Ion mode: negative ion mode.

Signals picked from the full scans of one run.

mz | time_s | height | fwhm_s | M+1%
875.329 | 155 | 3.1e4 | 208 | 38
348.103 | 177 | 2.7e4 | 200 | 18
1145.693 | 215 | 2.9e4 | 214 | 69
659.397 | 263 | 3.1e4 | 207 | 36
218.962 | 267 | 2.0e4 | 211 | -
334.940 | 279 | 1.9e4 | 11 | -
562.901 | 282 | 2.1e4 | 22 | -
576.065 | 283 | 1.9e4 | 10 | -
446.924 | 285 | 3.2e4 | 26 | -
676.883 | 285 | 2.6e4 | 20 | 69
560.905 | 285 | 2.3e4 | 22 | -
675.889 | 286 | 2.3e4 | 18 | -
960.846 | 287 | 4.1e4 | 11 | 51
702.886 | 287 | 3.5e4 | 14 | -
158.979 | 287 | 3.4e4 | 17 | -
1072.827 | 287 | 2.8e4 | 11 | -
473.927 | 287 | 2.4e4 | 15 | -
586.907 | 288 | 1.0e5 | 15 | -
587.908 | 288 | 7.8e4 | 15 | -
843.866 | 288 | 6.1e4 | 11 | -
730.383 | 288 | 3.6e4 | 11 | -
786.874 | 288 | 3.3e4 | 11 | 109
816.868 | 288 | 2.8e4 | 14 | 78
672.393 | 288 | 1.9e4 | 10 | -
616.900 | 290 | 2.1e5 | 13 | 52
730.882 | 290 | 1.9e5 | 13 | 68
728.883 | 290 | 1.4e5 | 14 | -
844.864 | 290 | 9.5e4 | 11 | 77
588.904 | 290 | 8.2e4 | 15 | 59
842.865 | 290 | 4.8e4 | 13 | -
672.893 | 290 | 4.3e4 | 13 | 85
674.888 | 290 | 4.2e4 | 15 | -
558.912 | 290 | 3.8e4 | 11 | 48
616.402 | 290 | 3.7e4 | 10 | 54
700.888 | 290 | 3.2e4 | 13 | -
731.383 | 290 | 3.0e4 | 11 | 52
957.848 | 290 | 2.9e4 | 13 | -
559.912 | 290 | 2.5e4 | 13 | 53
701.889 | 290 | 2.4e4 | 14 | -
844.365 | 290 | 2.3e4 | 11 | -
960.346 | 290 | 2.1e4 | 10 | 69
900.858 | 290 | 2.0e4 | 9 | 122
704.884 | 290 | 2.0e4 | 14 | 59
956.847 | 290 | 1.9e4 | 10 | -
814.870 | 290 | 1.9e4 | 11 | -
558.412 | 290 | 1.8e4 | 10 | -
272.959 | 291 | 6.1e5 | 15 | 26
500.921 | 291 | 5.0e5 | 13 | -
501.922 | 291 | 3.0e5 | 13 | 7
502.918 | 291 | 2.9e5 | 13 | 42
614.902 | 291 | 2.3e5 | 14 | -
615.903 | 291 | 2.0e5 | 13 | -
729.884 | 291 | 1.5e5 | 13 | -
958.846 | 291 | 4.8e4 | 11 | 93
472.926 | 291 | 4.6e4 | 15 | -
845.365 | 291 | 3.0e4 | 10 | 85
136.480 | 291 | 2.7e4 | 15 | -
703.886 | 291 | 2.4e4 | 14 | -
789.872 | 291 | 2.3e4 | 13 | 62
729.383 | 291 | 2.2e4 | 9 | -
250.461 | 291 | 2.1e4 | 13 | -
390.935 | 291 | 1.9e4 | 15 | -
386.940 | 292 | 4.0e5 | 15 | 37
516.899 | 292 | 3.5e4 | 10 | 38
474.922 | 292 | 2.9e4 | 17 | -
402.917 | 293 | 2.3e4 | 10 | -
448.921 | 296 | 3.0e4 | 26 | -
332.943 | 298 | 2.6e4 | 14 | -
334.940 | 298 | 1.9e4 | 14 | -
875.331 | 301 | 2.3e4 | 20 | 34
1145.696 | 301 | 1.9e4 | 20 | 72
259.079 | 306 | 2.0e4 | 10 | -
399.048 | 311 | 4.4e4 | 9 | -
565.049 | 315 | 3.5e5 | 9 | 17
603.006 | 315 | 8.5e4 | 9 | -
587.032 | 315 | 4.8e4 | 7 | -
264.935 | 315 | 2.4e4 | 8 | -
535.039 | 315 | 2.1e4 | 9 | -
686.967 | 316 | 4.2e4 | 7 | -
606.077 | 316 | 4.1e4 | 7 | -
668.770 | 316 | 3.0e4 | 12 | -
348.896 | 316 | 3.0e4 | 10 | -
584.808 | 316 | 2.9e4 | 8 | -
752.731 | 318 | 3.0e4 | 12 | -
600.781 | 320 | 5.7e4 | 14 | -
622.712 | 320 | 3.9e4 | 8 | -
706.674 | 320 | 3.4e4 | 6 | -
538.750 | 320 | 3.1e4 | 5 | -
790.635 | 320 | 2.4e4 | 8 | -
470.762 | 320 | 2.3e4 | 5 | -
386.801 | 320 | 2.1e4 | 7 | -
364.870 | 321 | 9.2e4 | 15 | -
280.909 | 321 | 6.5e4 | 17 | -
516.819 | 321 | 4.0e4 | 14 | -
432.858 | 321 | 3.1e4 | 15 | -
638.686 | 321 | 2.9e4 | 7 | -
554.724 | 321 | 2.8e4 | 6 | -
836.693 | 321 | 2.5e4 | 12 | -
722.647 | 321 | 2.4e4 | 7 | -
684.743 | 323 | 7.6e4 | 14 | 17
852.667 | 323 | 6.9e4 | 12 | 22
936.629 | 323 | 4.5e4 | 13 | -
333.060 | 323 | 3.9e4 | 4 | -
1022.588 | 323 | 2.6e4 | 10 | -
920.656 | 323 | 2.4e4 | 12 | -
366.868 | 323 | 2.0e4 | 13 | -
602.779 | 323 | 2.0e4 | 14 | -
768.704 | 324 | 6.8e4 | 12 | 27
658.737 | 324 | 2.6e4 | 10 | -
742.698 | 324 | 2.5e4 | 9 | -
666.723 | 324 | 2.4e4 | 10 | -
788.676 | 324 | 2.3e4 | 9 | -
827.659 | 324 | 2.3e4 | 7 | 64
659.736 | 324 | 2.2e4 | 10 | -
196.947 | 324 | 2.0e4 | 17 | -
777.691 | 324 | 1.9e4 | 6 | -
700.717 | 326 | 1.8e5 | 12 | 19
616.755 | 326 | 1.7e5 | 12 | 12
784.679 | 326 | 1.6e5 | 12 | 25
868.641 | 326 | 1.3e5 | 10 | 28
532.793 | 326 | 1.3e5 | 13 | -
448.832 | 326 | 9.8e4 | 15 | -
259.023 | 326 | 6.1e4 | 7 | -
1036.564 | 326 | 5.3e4 | 10 | 31
594.869 | 326 | 4.3e4 | 7 | -
751.684 | 326 | 4.3e4 | 7 | -
510.908 | 326 | 4.2e4 | 6 | -
534.791 | 326 | 4.2e4 | 13 | -
800.748 | 326 | 3.9e4 | 6 | -
678.831 | 326 | 3.8e4 | 6 | -
884.711 | 326 | 3.4e4 | 6 | -
426.946 | 326 | 3.3e4 | 6 | -
938.627 | 326 | 3.2e4 | 12 | -
1020.592 | 326 | 3.2e4 | 12 | -
342.984 | 326 | 3.2e4 | 7 | -
784.773 | 326 | 2.9e4 | 6 | -
868.736 | 326 | 2.5e4 | 7 | -
743.697 | 326 | 2.4e4 | 9 | 61
1120.526 | 326 | 2.4e4 | 10 | -
952.698 | 326 | 2.4e4 | 6 | -
762.792 | 326 | 2.3e4 | 7 | -
836.646 | 326 | 2.2e4 | 7 | -
624.742 | 326 | 2.2e4 | 9 | -
886.709 | 326 | 2.2e4 | 6 | -
802.746 | 326 | 2.2e4 | 7 | -
625.741 | 326 | 2.1e4 | 9 | 52
704.713 | 326 | 2.0e4 | 9 | -
872.640 | 326 | 2.0e4 | 10 | -
968.669 | 326 | 1.9e4 | 7 | -
632.729 | 327 | 2.9e5 | 10 | 10
716.691 | 327 | 2.6e5 | 9 | 19
548.767 | 327 | 2.6e5 | 12 | 7
380.844 | 327 | 2.6e5 | 12 | 5
296.883 | 327 | 2.4e5 | 12 | 6
464.806 | 327 | 2.3e5 | 12 | 8
800.653 | 327 | 2.0e5 | 9 | 18
884.614 | 327 | 1.5e5 | 9 | 21
952.603 | 327 | 9.6e4 | 10 | 22
968.577 | 327 | 7.4e4 | 9 | 26
1052.539 | 327 | 5.1e4 | 6 | -
1054.537 | 327 | 4.8e4 | 7 | -
720.687 | 327 | 4.7e4 | 7 | -
708.703 | 327 | 3.9e4 | 7 | -
793.665 | 327 | 3.8e4 | 7 | 53
667.722 | 327 | 3.6e4 | 9 | -
750.685 | 327 | 3.6e4 | 7 | -
675.709 | 327 | 3.2e4 | 9 | -
792.663 | 327 | 3.1e4 | 6 | -
450.830 | 327 | 3.0e4 | 13 | -
834.646 | 327 | 2.9e4 | 6 | -
804.650 | 327 | 2.8e4 | 7 | -
759.671 | 327 | 2.8e4 | 9 | -
972.575 | 327 | 2.8e4 | 6 | -
888.612 | 327 | 2.7e4 | 9 | -
674.710 | 327 | 2.7e4 | 4 | -
636.724 | 327 | 2.5e4 | 9 | -
214.919 | 327 | 2.5e4 | 10 | -
878.628 | 327 | 2.5e4 | 7 | -
912.618 | 327 | 2.1e4 | 7 | -
1136.500 | 327 | 1.9e4 | 7 | -
552.763 | 327 | 1.9e4 | 10 | -
212.921 | 328 | 1.3e5 | 14 | -
722.657 | 330 | 1.2e5 | 7 | -
806.619 | 330 | 8.8e4 | 8 | -
890.581 | 330 | 5.8e4 | 6 | -
668.726 | 330 | 4.3e4 | 8 | -
591.179 | 330 | 3.7e4 | 6 | -
976.544 | 330 | 3.0e4 | 6 | -
652.710 | 331 | 2.1e5 | 7 | -
568.749 | 331 | 1.8e5 | 7 | -
516.777 | 331 | 1.6e5 | 8 | -
600.739 | 331 | 1.5e5 | 7 | -
348.854 | 331 | 1.4e5 | 7 | -
736.672 | 331 | 1.4e5 | 7 | -
432.816 | 331 | 1.4e5 | 7 | -
684.701 | 331 | 1.3e5 | 11 | -
264.892 | 331 | 1.0e5 | 7 | -
706.681 | 331 | 8.7e4 | 7 | -
774.628 | 331 | 8.5e4 | 7 | -
654.709 | 331 | 8.3e4 | 7 | -
